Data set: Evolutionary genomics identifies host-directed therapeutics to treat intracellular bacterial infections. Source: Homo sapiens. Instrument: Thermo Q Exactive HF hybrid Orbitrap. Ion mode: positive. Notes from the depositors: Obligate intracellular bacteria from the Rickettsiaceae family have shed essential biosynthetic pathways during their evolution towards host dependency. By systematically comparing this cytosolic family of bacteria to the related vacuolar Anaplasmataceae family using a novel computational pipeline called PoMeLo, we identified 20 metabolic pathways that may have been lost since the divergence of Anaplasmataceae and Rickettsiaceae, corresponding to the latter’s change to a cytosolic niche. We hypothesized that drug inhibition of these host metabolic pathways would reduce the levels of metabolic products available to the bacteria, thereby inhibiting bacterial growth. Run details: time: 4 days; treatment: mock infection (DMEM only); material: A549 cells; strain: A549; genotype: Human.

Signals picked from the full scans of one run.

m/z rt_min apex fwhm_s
116.1433 5.27 3.2e5 14
319.1321 5.27 3.0e5 9
438.2977 5.28 2.0e6 5
216.0947 5.28 5.1e5 65
502.2925 5.28 3.8e5 5
492.3089 5.28 2.7e5 4
61.5415 5.28 2.6e5 6
675.5433 5.29 1.0e6 4
131.1179 5.29 3.9e5 4
214.0323 5.29 2.5e5 6
300.1917 5.29 5.3e5 6
528.3929 5.29 4.3e5 7
61.0398 5.30 1.5e6 7
163.1229 5.30 3.5e5 5
247.1732 5.31 2.8e6 6
158.1539 5.31 1.4e6 8
134.0811 5.31 5.4e5 11
510.3921 5.31 1.2e6 7
520.3398 5.31 7.9e5 8
480.3086 5.31 4.1e5 3
139.9879 5.31 3.5e5 23
198.1765 5.31 3.0e5 66
72.0808 5.32 1.2e6 8
276.1263 5.32 3.0e5 8
77.0390 5.33 3.6e5 4
214.0800 5.34 6.8e5 19
518.3218 5.35 4.1e5 6
219.1337 5.36 4.0e5 3
124.0828 5.36 2.6e5 7
508.3760 5.36 2.4e6 6
236.1127 5.36 5.6e5 11
204.0865 5.36 5.3e5 10
255.1314 5.36 2.8e5 3
466.2928 5.36 2.8e5 6
159.1128 5.37 2.7e6 10
114.0662 5.37 1.6e6 13
148.0967 5.37 2.4e5 11
88.0215 5.38 2.6e6 4
480.3447 5.38 9.6e5 3
91.0542 5.38 3.1e5 8
